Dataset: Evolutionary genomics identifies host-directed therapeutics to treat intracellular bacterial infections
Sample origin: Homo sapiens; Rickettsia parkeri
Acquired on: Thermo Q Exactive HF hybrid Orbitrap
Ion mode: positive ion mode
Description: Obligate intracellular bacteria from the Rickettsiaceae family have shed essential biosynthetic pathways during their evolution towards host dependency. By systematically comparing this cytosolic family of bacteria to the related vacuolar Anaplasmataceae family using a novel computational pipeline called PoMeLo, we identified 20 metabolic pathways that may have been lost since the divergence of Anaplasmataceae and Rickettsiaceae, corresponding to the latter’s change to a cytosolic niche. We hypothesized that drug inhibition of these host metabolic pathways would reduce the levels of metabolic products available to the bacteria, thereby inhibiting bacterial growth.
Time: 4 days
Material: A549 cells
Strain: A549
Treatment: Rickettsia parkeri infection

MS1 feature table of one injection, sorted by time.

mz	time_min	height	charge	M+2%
844.6222	5.57	2.4e6	-	-
835.6892	5.57	2.0e6	-	-
1560.1365	5.57	2.6e6	1	56
744.5481	5.57	2.4e6	-	-
730.5389	5.58	6.1e6	1	-
1500.0817	5.58	2.2e6	1	-
811.6480	5.58	2.2e6	-	-
768.5527	5.59	1.1e7	-	-
920.6220	5.59	1.0e7	1	-
1533.1756	5.59	3.2e6	-	-
676.5257	5.59	2.3e6	-	-
1570.1783	5.59	1.0e7	1	-
1516.1733	5.59	2.1e6	-	-
782.6052	5.60	7.1e6	1	-
1502.1235	5.60	6.2e6	-	-
782.5676	5.60	2.4e6	-	-
760.9457	5.61	6.3e6	1	-
1434.0880	5.61	4.9e6	1	59
780.5553	5.61	1.9e6	-	-
766.4761	5.62	4.0e6	-	-
754.7597	5.62	3.5e6	-	-
847.6895	5.62	2.5e6	-	-
767.4962	5.62	2.0e6	-	-
1492.1543	5.62	1.9e6	-	-
760.2502	5.62	3.8e6	-	-
861.7056	5.62	2.6e6	-	-
380.0330	5.63	3.8e6	2	-
1466.1531	5.63	2.6e6	1	-
380.2982	5.63	2.5e6	-	-
862.7090	5.63	2.3e6	-	-
380.0477	5.64	2.8e6	2	-
759.3762	5.64	9.8e6	1	-
761.6926	5.64	4.7e6	-	-
380.2839	5.64	3.3e6	-	-
759.3832	5.65	8.8e6	1	-
761.7679	5.65	7.4e6	1	-
1463.1093	5.65	1.6e6	-	-
301.7863	5.67	7.4e6	-	-
1492.1674	5.69	3.1e6	1	-
1570.1801	5.69	1.0e7	1	-
1576.1507	5.69	9.9e6	-	-
1462.1120	5.69	4.1e6	-	-
746.5661	5.69	2.5e6	-	-
386.7889	5.69	2.0e6	-	-
386.5382	5.69	1.8e6	-	-
386.5500	5.69	1.8e6	-	-
847.6398	5.70	4.7e6	-	-
1472.1065	5.70	2.4e6	-	-
910.6274	5.70	2.1e6	-	-
1487.1242	5.71	8.4e6	1	24
1577.1509	5.71	1.1e7	1	-
787.6717	5.71	6.3e6	-	-
1519.1874	5.71	6.1e6	-	-
730.5750	5.71	5.5e6	-	-
1498.1221	5.71	4.2e6	1	46
792.7979	5.71	3.1e6	-	-
393.0423	5.71	1.8e6	-	-
393.0548	5.71	1.5e6	-	-
846.6366	5.72	6.5e6	-	-
786.9511	5.72	2.6e6	-	-
882.6065	5.72	2.1e6	-	-
781.4657	5.72	1.5e6	-	-
786.2120	5.73	7.9e6	2	-
785.3314	5.73	6.7e6	1	-
804.5745	5.73	4.4e6	1	-
788.0184	5.73	3.7e6	-	-
788.8578	5.73	3.3e6	-	-
887.7222	5.73	3.1e6	-	-
844.6535	5.73	2.8e6	-	-
780.4387	5.73	2.7e6	-	-
1518.1845	5.73	5.8e6	-	-
393.2928	5.73	1.7e6	-	-
824.6150	5.74	9.5e6	-	-
1559.2067	5.74	4.6e6	-	-
808.5822	5.74	4.1e6	1	-
787.1855	5.74	3.9e6	-	-
787.0154	5.75	6.9e6	-	-
787.8526	5.75	6.4e6	-	-
1524.1385	5.75	3.7e6	1	-
780.4772	5.75	2.5e6	-	-
787.5356	5.76	7.6e6	-	-
1569.2020	5.76	1.8e6	-	-
1541.0961	5.76	2.0e6	-	-
782.6064	5.77	8.3e6	1	-
733.6252	5.77	8.1e6	1	-
1510.1118	5.77	6.3e6	-	-
910.6285	5.77	3.6e6	-	-
1584.2178	5.77	3.5e6	-	-
760.9765	5.77	2.3e6	-	-
1534.1829	5.78	8.6e6	1	-
1508.1642	5.78	3.0e6	1	-
892.5990	5.78	2.9e6	-	-
873.7042	5.78	2.4e6	-	-
756.5545	5.78	2.2e6	-	-
743.5770	5.78	1.7e6	-	-
702.5416	5.78	4.7e6	1	-
808.6223	5.78	3.6e6	-	-
759.5731	5.78	1.5e6	-	-
756.5904	5.79	6.1e6	1	-
1562.1539	5.79	4.7e6	1	-
